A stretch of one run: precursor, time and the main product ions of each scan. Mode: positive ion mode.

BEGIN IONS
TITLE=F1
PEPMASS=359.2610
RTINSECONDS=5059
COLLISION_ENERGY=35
251.1646 9
265.3318 3
299.2023 4
314.1268 5
341.2845 100
342.0376 4
END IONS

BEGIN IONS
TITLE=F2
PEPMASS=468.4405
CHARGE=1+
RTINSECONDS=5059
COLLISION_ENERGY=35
311.2966 18
328.3794 8
368.3718 100
412.3647 5
END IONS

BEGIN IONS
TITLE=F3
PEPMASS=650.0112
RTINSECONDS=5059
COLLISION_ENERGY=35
251.0483 17
335.3847 17
419.3344 23
427.1687 38
435.3758 25
477.2911 23
503.8206 18
518.2649 18
532.4700 21
571.0935 17
589.3363 20
591.3398 46
592.8786 17
594.0901 19
597.3939 20
605.2121 29
631.6052 100
632.4067 43
END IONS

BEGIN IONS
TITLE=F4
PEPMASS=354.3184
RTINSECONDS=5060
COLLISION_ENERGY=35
295.0323 13
313.2156 100
326.2974 4
331.0086 27
336.2846 81
337.3662 4
END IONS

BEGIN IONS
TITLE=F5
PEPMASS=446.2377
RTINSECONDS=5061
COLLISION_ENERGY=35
195.2310 6
223.0382 7
269.2086 20
313.0164 17
361.1367 8
363.4193 7
372.4189 9
375.1825 9
377.3094 6
382.9790 6
397.0909 12
411.2172 12
414.4059 6
415.0462 7
428.4893 91
429.2060 100
430.0887 72
431.0187 13
END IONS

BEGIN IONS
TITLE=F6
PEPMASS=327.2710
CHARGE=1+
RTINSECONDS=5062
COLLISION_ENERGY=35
130.0343 4
156.1403 3
214.1097 4
249.7596 3
251.9155 3
292.1963 5
293.1137 3
297.2092 5
310.1886 100
311.2267 6
END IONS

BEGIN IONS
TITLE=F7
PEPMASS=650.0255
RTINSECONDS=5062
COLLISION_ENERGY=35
220.9559 32
363.3829 30
411.2407 28
443.3333 30
461.0505 27
519.1496 30
531.1404 26
532.3448 27
533.6658 45
535.2424 58
561.5444 26
562.4593 24
575.5505 84
589.4282 78
593.4406 38
605.3224 25
606.3730 25
631.3022 100
END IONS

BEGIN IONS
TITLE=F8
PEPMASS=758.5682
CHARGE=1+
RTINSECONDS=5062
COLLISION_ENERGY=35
265.1994 45
267.0989 44
280.3353 26
293.3146 46
428.4556 58
488.1777 39
495.9225 58
542.8864 28
573.9996 58
620.3846 24
626.4590 24
628.5187 88
680.1819 29
708.9340 23
714.3781 72
721.0569 27
722.0449 84
740.4707 100
END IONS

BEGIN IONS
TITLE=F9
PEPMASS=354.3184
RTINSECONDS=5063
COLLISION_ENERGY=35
295.1088 3
313.2203 100
331.1126 31
336.2748 85
END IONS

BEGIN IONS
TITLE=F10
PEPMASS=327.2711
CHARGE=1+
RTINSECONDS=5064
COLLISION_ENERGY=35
128.9167 4
130.1008 3
213.1801 3
214.0708 5
228.0786 3
282.1205 3
292.3278 8
297.1996 3
310.2222 100
311.1423 4
END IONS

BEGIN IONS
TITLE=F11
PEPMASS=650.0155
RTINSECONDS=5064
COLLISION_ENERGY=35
195.2233 33
323.1576 31
324.2664 21
349.2561 18
421.4918 51
433.3963 23
461.4534 27
519.5124 19
549.6060 20
561.5237 23
589.5322 70
591.5760 66
593.4974 50
607.2187 27
614.0533 57
625.4586 17
631.3970 100
632.1886 39
END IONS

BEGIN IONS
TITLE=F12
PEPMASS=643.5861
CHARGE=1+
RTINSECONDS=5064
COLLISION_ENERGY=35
231.2873 14
241.2548 16
299.1769 21
338.9735 21
349.3015 65
353.3027 26
367.0064 16
393.2460 17
415.4070 15
457.4512 19
471.4798 100
481.3360 18
485.3926 13
513.2177 20
557.1526 27
599.4644 24
624.9885 36
625.6146 80
END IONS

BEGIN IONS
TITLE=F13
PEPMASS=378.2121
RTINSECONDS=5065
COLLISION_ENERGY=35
114.9810 10
122.9921 11
141.0610 18
159.1105 14
189.1871 11
279.0806 9
284.0789 9
284.9763 11
290.6858 14
304.3005 8
319.9351 20
334.2018 13
351.3616 13
359.7162 23
360.3802 100
361.1366 49
362.2548 13
368.8467 8
END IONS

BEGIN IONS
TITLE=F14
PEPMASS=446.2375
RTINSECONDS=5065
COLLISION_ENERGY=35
133.0395 16
165.1436 6
169.1767 9
171.1680 9
222.2084 7
269.0918 12
313.1167 9
316.3919 8
356.9479 9
371.9779 8
381.2034 10
383.3762 8
396.9064 6
400.1474 26
427.2762 10
428.3930 64
429.1847 100
429.9926 53
END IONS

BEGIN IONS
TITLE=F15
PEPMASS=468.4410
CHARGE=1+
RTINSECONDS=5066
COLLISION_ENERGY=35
311.3829 18
328.3412 11
368.3824 100
412.3012 6
450.2465 4
END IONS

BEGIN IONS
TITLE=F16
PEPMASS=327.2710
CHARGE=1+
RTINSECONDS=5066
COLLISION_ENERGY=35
129.1071 3
213.2563 5
214.1938 4
249.1202 3
250.1765 7
282.1349 6
292.1351 3
310.2173 100
311.2926 5
END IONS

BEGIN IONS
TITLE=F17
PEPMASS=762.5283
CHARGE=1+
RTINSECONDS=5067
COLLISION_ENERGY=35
259.0189 50
264.3229 100
297.1054 36
440.2147 37
455.9084 69
496.5145 42
505.0177 35
506.5436 75
508.3751 52
511.1311 58
520.4834 35
534.9506 87
548.2509 57
672.6740 44
677.0641 66
688.4902 40
702.3266 64
727.1562 35
END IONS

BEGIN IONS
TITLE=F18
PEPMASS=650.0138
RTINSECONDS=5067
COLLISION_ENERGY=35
294.3165 47
375.3218 29
403.2822 56
436.4072 85
445.3721 33
461.3878 41
479.5250 50
572.5004 31
576.2329 49
587.5352 35
589.5081 55
590.8129 48
593.4944 47
595.3426 31
606.4448 50
613.3378 37
631.5009 100
632.3981 69
END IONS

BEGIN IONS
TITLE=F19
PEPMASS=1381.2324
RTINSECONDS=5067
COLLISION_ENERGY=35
1137.3790 42
1195.5979 100
END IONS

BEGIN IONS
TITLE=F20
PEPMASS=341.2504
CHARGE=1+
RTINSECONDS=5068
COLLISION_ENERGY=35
121.0468 5
134.9828 5
247.2716 7
305.2833 4
323.2459 100
END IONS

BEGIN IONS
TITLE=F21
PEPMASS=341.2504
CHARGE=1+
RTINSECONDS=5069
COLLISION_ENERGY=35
255.1887 3
301.2748 4
307.3611 8
325.1544 100
END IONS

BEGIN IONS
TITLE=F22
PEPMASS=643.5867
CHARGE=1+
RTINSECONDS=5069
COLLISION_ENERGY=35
194.2345 18
265.2806 27
267.0656 21
292.1014 27
323.2094 24
339.1888 23
341.3223 44
343.0208 21
349.1170 100
365.3181 25
371.0790 18
382.9890 25
456.5436 18
471.2398 88
499.1561 29
557.6725 32
566.7354 38
625.5831 56
END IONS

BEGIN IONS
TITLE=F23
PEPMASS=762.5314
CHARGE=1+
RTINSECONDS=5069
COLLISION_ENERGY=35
337.3220 39
350.8844 43
431.2769 50
442.5278 39
505.4286 44
514.3466 81
573.5624 41
591.6412 49
614.5372 39
664.4529 62
709.3129 42
716.4820 72
724.3057 65
728.3484 44
736.9155 55
739.0013 100
739.9130 48
744.9523 86
END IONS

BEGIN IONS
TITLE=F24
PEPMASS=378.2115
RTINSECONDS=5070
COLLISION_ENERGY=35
122.9256 28
145.0566 14
166.9467 16
204.9203 15
213.1581 11
227.2148 15
244.2187 9
260.9828 14
265.1903 15
287.7414 9
316.2053 12
318.1481 15
320.3634 21
328.6705 10
329.2765 16
332.1362 28
360.1473 100
361.1675 36
END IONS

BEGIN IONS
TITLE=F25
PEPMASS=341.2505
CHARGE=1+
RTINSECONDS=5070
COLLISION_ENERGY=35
121.0689 4
135.0057 5
247.2837 7
305.2135 3
323.2217 100
END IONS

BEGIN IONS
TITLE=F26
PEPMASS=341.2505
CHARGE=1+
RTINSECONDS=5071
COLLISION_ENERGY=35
122.9649 3
307.3282 8
325.2032 100
END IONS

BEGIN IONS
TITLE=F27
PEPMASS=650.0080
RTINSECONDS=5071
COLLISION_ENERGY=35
361.2230 51
377.4399 47
387.2458 32
461.2520 34
462.3870 39
491.1287 52
501.2653 28
502.3903 32
536.2344 35
576.1799 28
589.2493 51
591.4286 29
592.8792 78
593.5280 41
604.0820 41
631.0627 56
631.9716 100
634.1469 52
END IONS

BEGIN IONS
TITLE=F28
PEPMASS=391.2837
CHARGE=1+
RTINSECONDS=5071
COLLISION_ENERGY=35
148.9303 100
150.0939 26
166.9622 18
168.0431 10
221.1416 4
280.2349 7
309.1546 5
317.3121 6
318.2006 7
324.1541 5
340.9041 8
343.1619 10
346.3558 7
356.8239 11
368.8022 4
369.8536 5
374.1536 46
375.0415 17
END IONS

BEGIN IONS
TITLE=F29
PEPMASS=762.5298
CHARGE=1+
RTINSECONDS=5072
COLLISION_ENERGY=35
332.3579 46
344.2028 18
371.3965 19
384.4297 18
491.5323 23
500.3134 21
522.0421 26
556.3121 27
631.4982 20
643.8383 19
673.1971 39
693.1454 44
700.4651 21
703.2405 41
709.1840 28
716.7393 23
726.5464 100
744.0786 18
END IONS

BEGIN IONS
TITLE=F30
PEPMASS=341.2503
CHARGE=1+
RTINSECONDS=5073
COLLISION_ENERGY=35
135.0807 4
217.1689 3
247.2955 6
305.3134 5
323.2439 100
END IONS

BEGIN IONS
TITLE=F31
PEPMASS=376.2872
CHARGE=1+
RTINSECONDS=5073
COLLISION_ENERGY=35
138.1669 20
210.9768 9
258.7480 11
272.2979 10
278.2835 10
280.9863 24
300.1095 16
312.8217 11
317.1575 9
320.1286 38
327.2115 45
330.2208 16
331.1899 22
340.7320 33
341.4238 22
348.2551 26
358.2838 73
359.0973 100
END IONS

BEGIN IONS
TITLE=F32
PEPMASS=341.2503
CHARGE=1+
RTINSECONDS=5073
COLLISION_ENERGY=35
307.2098 8
325.2252 100
END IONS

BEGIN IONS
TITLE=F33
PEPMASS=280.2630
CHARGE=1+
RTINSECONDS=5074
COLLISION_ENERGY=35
148.9363 5
164.9948 4
175.1701 4
184.0896 5
210.1514 4
221.1185 5
235.9446 4
245.2475 58
249.0217 5
263.1494 100
264.9940 8
END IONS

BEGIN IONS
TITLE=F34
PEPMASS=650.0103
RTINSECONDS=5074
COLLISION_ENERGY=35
287.1451 27
348.8688 19
412.8823 19
424.1601 17
467.7067 20
485.3777 18
503.5311 26
519.3099 25
522.2204 17
561.0542 20
569.4487 19
590.2125 21
591.4543 22
593.4379 64
605.7443 27
613.7578 28
631.4737 100
632.4774 50
END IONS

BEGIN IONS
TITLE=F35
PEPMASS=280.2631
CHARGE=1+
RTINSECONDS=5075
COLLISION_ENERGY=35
163.1472 4
165.0286 6
178.9447 5
184.1020 4
245.1266 63
249.0235 3
263.1338 100
265.1011 5
END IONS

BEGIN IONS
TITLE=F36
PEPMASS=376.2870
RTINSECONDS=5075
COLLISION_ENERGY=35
123.0167 12
133.9909 28
151.0993 18
170.0105 17
239.0210 20
271.3263 16
272.9059 23
314.1742 17
320.3941 26
323.3861 14
325.1373 44
327.3425 23
329.8904 19
340.1268 100
341.0300 100
344.2979 38
357.4391 16
359.3777 53
END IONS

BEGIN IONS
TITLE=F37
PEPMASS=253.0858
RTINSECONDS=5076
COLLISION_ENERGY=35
123.1624 18
129.0737 15
133.1178 5
150.8973 100
161.1069 5
166.1901 4
168.9178 6
175.2022 4
193.0736 9
195.1278 18
197.1821 19
206.9982 9
211.1694 9
217.0555 9
225.1429 38
234.1710 8
235.1314 43
238.0430 23
END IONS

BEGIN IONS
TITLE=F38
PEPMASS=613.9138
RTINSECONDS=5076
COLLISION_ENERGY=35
237.0760 18
276.8823 18
323.0484 31
324.1068 19
425.4073 43
453.3494 27
469.0801 21
481.3614 29
493.1407 29
499.9334 21
507.4275 32
538.8995 29
553.2805 42
555.3431 32
569.3010 19
581.0600 20
595.4274 100
596.1794 32
END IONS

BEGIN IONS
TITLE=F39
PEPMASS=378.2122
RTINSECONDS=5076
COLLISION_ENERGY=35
144.9848 13
147.9568 16
190.9935 4
216.2522 5
262.9386 5
271.3084 10
288.9883 5
318.2807 16
322.1951 4
329.0000 9
332.1880 10
333.1295 4
335.9599 22
337.0307 6
343.1617 12
350.2113 16
360.2260 68
361.0561 100
END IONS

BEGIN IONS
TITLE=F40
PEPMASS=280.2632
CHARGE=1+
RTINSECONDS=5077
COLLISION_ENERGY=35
135.0930 4
149.1234 7
175.0533 3
189.0571 3
221.1011 3
236.0410 4
245.2148 50
248.9758 3
263.1860 100
265.1270 4
END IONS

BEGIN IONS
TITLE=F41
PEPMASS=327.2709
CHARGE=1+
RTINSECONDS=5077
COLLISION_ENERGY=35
111.0156 3
123.0179 5
170.9604 5
183.0078 8
196.8032 4
229.0597 5
250.8992 25
252.9110 43
255.1500 20
265.2028 3
283.0874 6
293.1582 4
297.3203 4
311.2518 100
312.0601 5
END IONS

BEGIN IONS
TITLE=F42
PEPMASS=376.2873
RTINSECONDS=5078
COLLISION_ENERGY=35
111.0536 14
153.8259 9
155.0086 6
161.0425 7
208.0432 8
212.7833 6
217.0482 8
246.1320 7
268.0629 13
273.1075 10
285.0225 7
311.2827 8
316.2990 9
322.2855 24
327.2978 13
341.1039 44
358.0829 96
358.9654 100
END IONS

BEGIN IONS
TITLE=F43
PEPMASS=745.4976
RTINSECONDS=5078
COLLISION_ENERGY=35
255.0698 25
439.2014 32
456.0795 32
465.4318 32
513.1939 40
518.4666 45
525.2106 42
541.2064 26
572.4605 37
573.6065 40
585.3788 28
615.4298 100
643.4122 31
645.5629 30
650.2470 44
685.5170 77
687.1650 35
727.1381 57
END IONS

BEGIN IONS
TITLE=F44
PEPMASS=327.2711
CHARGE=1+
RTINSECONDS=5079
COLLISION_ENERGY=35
181.0716 5
196.9256 3
215.1472 3
249.2489 6
250.8934 17
252.9539 27
255.1901 10
287.8603 6
297.1237 5
311.2119 100
312.0488 4
END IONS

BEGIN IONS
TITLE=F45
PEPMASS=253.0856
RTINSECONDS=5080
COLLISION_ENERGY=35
109.0654 9
120.9719 8
122.9589 10
129.0620 13
150.9196 100
165.1225 8
168.9193 5
174.9991 7
177.1633 18
191.0470 6
195.0553 14
207.2124 9
211.0065 6
217.0905 25
225.2012 10
235.2106 56
236.0579 9
238.0868 25
END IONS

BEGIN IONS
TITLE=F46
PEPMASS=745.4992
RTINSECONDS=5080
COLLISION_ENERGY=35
313.1777 43
317.8452 32
347.7435 33
389.3324 31
403.1783 42
425.7867 38
436.3460 56
449.2803 37
463.0902 58
465.2731 44
512.8679 77
573.3950 85
683.7751 50
685.5059 33
687.2335 45
701.2582 63
709.3772 35
727.0585 100
END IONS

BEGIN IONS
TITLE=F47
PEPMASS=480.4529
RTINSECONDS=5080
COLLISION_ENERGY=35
148.8938 28
181.1459 19
265.1370 20
276.9161 38
296.0563 17
299.0307 18
319.3903 30
366.2422 29
391.2572 17
407.6681 21
418.2785 30
420.4893 45
422.2425 38
434.0894 48
443.5128 23
444.8520 28
462.1867 100
463.0570 60
END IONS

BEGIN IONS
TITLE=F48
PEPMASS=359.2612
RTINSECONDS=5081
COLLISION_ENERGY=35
132.8537 4
150.9538 4
211.0557 4
251.2575 12
254.9178 4
299.2198 4
314.1964 3
323.9822 5
341.2809 100
342.1279 5
END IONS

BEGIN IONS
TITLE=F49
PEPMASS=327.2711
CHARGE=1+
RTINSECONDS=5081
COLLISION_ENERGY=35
157.1363 3
174.8965 8
181.0388 5
183.1191 4
215.1292 3
229.1492 8
250.9616 14
252.9797 24
255.2115 11
263.7688 3
269.0425 4
280.2426 4
282.9676 3
297.1612 8
301.3214 4
311.2059 100
312.2065 4
END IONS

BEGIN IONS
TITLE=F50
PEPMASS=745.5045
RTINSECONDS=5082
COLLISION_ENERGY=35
240.1712 29
355.1547 27
425.0206 28
427.0591 35
432.4887 44
475.3073 28
501.1855 60
555.4841 46
559.3184 27
573.2753 100
615.6993 28
657.2746 48
660.2422 26
698.0118 30
709.9136 36
725.2010 47
727.1418 56
728.0024 42
END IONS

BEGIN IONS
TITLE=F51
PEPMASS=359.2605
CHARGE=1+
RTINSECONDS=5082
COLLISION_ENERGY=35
150.8778 3
153.1470 3
162.9157 6
233.2384 4
247.0284 4
251.1779 19
265.2816 6
271.2384 6
284.8155 3
297.1409 8
323.3109 5
340.7316 14
341.3893 100
342.3458 4
END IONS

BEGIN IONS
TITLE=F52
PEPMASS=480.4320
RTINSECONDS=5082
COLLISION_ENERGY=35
180.9578 6
201.2258 9
215.9274 6
249.0049 6
266.2086 10
296.2086 6
300.7692 14
356.4174 7
366.2440 6
378.1967 11
380.4041 16
406.3623 7
420.1870 15
423.0395 9
436.7147 8
458.6954 8
462.3746 100
463.3611 16
END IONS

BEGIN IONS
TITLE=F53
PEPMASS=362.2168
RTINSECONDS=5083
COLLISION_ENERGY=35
110.9574 12
115.1131 13
122.8609 13
151.0080 13
152.9870 13
169.1230 40
171.1049 13
239.1928 20
247.0531 12
255.1918 25
285.2700 10
302.1255 22
303.0884 18
317.0686 12
325.2338 12
326.6774 32
344.1980 100
345.1754 37
END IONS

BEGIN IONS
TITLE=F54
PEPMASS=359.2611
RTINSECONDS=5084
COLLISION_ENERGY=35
177.1084 4
251.2502 19
271.0401 6
313.1624 8
323.2628 10
327.0070 3
331.2764 8
341.1916 100
342.2733 3
350.7473 5
END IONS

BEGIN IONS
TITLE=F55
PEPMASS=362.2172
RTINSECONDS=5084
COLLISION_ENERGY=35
141.0964 44
145.0409 25
151.0924 32
166.9542 65
168.9097 31
221.1068 32
236.0351 30
241.0850 38
260.7913 31
288.2687 27
300.3058 30
306.2802 48
313.2725 48
316.2990 37
326.8310 75
331.3021 35
343.2673 25
345.3092 100
END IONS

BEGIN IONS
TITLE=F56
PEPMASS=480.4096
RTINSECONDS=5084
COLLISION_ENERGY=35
187.1264 8
240.1585 11
248.2353 10
253.1241 15
305.3211 12
312.1529 8
329.3427 9
334.3689 14
361.2886 8
381.1068 17
402.3791 10
417.3979 11
420.3217 22
421.9707 20
439.1183 11
462.3211 100
463.3745 10
464.2786 9
END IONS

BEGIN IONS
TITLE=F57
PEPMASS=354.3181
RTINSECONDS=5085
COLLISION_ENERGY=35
278.2929 3
295.0322 8
296.2177 4
313.2557 100
331.0953 43
336.2595 80
336.9378 3
END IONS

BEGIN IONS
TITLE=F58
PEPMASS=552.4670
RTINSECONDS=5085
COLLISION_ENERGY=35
255.9969 16
278.3126 19
298.9766 18
306.2534 17
333.1588 24
334.4163 31
378.2200 16
394.4711 50
415.2587 24
418.6772 27
420.0596 22
463.0563 24
478.1619 31
492.4220 23
494.4960 20
516.3295 25
534.5419 100
536.3906 34
END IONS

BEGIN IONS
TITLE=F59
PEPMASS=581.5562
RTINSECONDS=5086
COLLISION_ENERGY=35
269.2416 23
291.2423 22
323.1216 29
335.3368 68
347.4058 24
349.3156 33
370.1895 24
396.7808 23
409.1636 55
451.4350 28
465.5309 22
493.2469 47
505.2668 31
521.5085 44
535.2936 24
540.1591 31
563.4707 100
564.5307 26
END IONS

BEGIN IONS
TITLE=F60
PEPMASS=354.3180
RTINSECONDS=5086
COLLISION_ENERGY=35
102.8806 3
295.1051 8
313.2584 100
331.0163 34
336.3076 83
337.9197 4
END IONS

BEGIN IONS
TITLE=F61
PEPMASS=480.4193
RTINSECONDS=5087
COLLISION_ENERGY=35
154.1884 11
205.2155 16
264.9297 10
311.2166 19
376.3611 16
378.8797 12
380.1758 14
406.2503 16
420.1020 25
422.4073 25
428.9378 10
430.9573 11
436.4441 12
444.4899 12
445.3787 11
446.2297 10
462.1978 100
463.0242 59
END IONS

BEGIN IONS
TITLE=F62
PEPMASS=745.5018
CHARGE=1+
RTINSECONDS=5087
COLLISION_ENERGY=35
309.3335 16
395.1937 14
414.7766 38
441.0027 18
502.1859 23
503.4399 28
583.6915 20
603.1609 18
604.3815 17
656.5194 40
672.4501 18
688.5399 17
691.9086 17
692.9873 28
700.6099 22
710.5626 62
728.4770 100
729.3323 41
END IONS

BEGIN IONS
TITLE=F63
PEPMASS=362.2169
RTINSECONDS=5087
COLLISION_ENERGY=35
162.9559 26
177.0827 11
181.1817 18
202.0558 11
235.1033 13
254.8382 13
262.8855 19
267.1180 17
273.2891 17
285.0491 18
305.3550 15
313.0005 10
320.2292 18
321.1894 15
326.7753 12
335.6732 13
344.2135 100
345.1082 40
END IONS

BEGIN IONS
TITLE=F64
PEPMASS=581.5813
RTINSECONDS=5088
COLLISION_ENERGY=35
265.3199 17
267.0223 17
289.2092 14
291.3426 14
293.3575 15
309.3769 13
323.1423 14
351.2975 24
419.2205 15
423.3671 17
449.7426 16
493.4434 23
523.6185 14
534.8972 13
546.3484 16
550.1308 14
563.3982 100
564.5118 15
END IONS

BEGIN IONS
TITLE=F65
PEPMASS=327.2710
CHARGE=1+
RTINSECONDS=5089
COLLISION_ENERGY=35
214.2577 4
228.1465 3
250.1836 6
292.2358 5
310.1866 100
311.0844 6
END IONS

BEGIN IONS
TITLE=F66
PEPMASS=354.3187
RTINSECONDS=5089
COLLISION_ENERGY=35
295.1449 6
296.2317 3
313.2094 100
331.1745 21
336.2908 93
END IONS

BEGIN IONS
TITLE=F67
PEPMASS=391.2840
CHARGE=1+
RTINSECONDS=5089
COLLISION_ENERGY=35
148.8835 100
149.9636 37
168.8994 12
227.0768 4
249.2477 5
251.2022 6
279.0536 9
280.1347 23
313.3051 4
314.6954 5
334.0896 5
343.2533 15
346.2675 5
351.3848 8
364.2548 8
374.0773 39
375.1552 38
378.2563 7
END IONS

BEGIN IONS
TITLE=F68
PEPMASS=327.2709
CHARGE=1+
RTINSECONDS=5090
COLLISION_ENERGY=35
143.0016 3
214.1561 5
227.1741 3
227.9476 5
250.1949 7
282.2414 4
292.2305 4
310.1487 100
310.9225 5
END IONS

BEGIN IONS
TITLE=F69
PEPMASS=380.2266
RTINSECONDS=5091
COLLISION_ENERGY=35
119.9078 5
123.0972 5
153.9258 4
236.1733 4
237.1477 4
238.7998 9
268.2663 6
278.2122 13
288.2747 10
290.0737 7
319.6619 10
320.3710 10
322.2922 28
334.2292 12
344.1106 6
350.1223 4
362.2076 100
363.1645 12
END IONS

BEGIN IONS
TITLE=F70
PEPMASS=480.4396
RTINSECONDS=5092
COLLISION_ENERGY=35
156.9775 19
307.1145 11
317.2381 9
335.2413 12
340.2394 9
350.0474 19
364.9583 11
392.3563 13
419.7006 40
420.7401 24
422.4389 13
423.4020 12
424.2175 9
425.1151 10
439.5277 14
444.9179 19
462.2258 100
463.2722 64
END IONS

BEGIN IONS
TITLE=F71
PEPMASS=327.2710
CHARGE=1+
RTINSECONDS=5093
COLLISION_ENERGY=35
214.1621 5
228.1191 5
250.2731 4
279.2052 3
282.3244 5
292.2541 4
310.1771 100
311.1453 6
END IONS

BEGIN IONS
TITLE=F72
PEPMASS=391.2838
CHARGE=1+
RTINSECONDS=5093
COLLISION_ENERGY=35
148.9883 100
150.0547 33
153.0453 5
166.8662 16
167.8499 8
168.9795 4
245.2149 7
260.8989 8
262.1744 4
279.2087 23
280.2648 9
304.3082 6
332.2984 4
342.9062 15
355.2834 4
361.1584 7
364.1136 4
375.3950 14
END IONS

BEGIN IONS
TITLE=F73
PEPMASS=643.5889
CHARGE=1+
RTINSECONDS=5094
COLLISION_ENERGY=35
339.2272 31
348.2529 26
353.3807 30
365.2120 18
381.1346 31
383.3271 35
405.1716 36
409.3090 21
423.7863 21
439.1237 19
457.3536 21
468.4114 45
512.9809 18
531.6052 36
583.5388 23
595.0798 19
608.1953 21
625.3536 100
END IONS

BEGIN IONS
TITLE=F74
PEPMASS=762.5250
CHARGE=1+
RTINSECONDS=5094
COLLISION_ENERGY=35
380.4282 21
424.7050 38
462.9677 30
465.2195 44
482.1877 25
540.8280 33
572.6917 91
588.6023 42
599.2122 74
604.5162 25
618.2292 59
691.2516 34
702.3355 91
704.5952 100
707.0532 21
728.7990 31
735.1840 33
744.4262 31
END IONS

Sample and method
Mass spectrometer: LTQ-FT (Thermo Fisher Scientific)
Sample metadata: blank injection
Dataset: LC-MS analysis of parsley
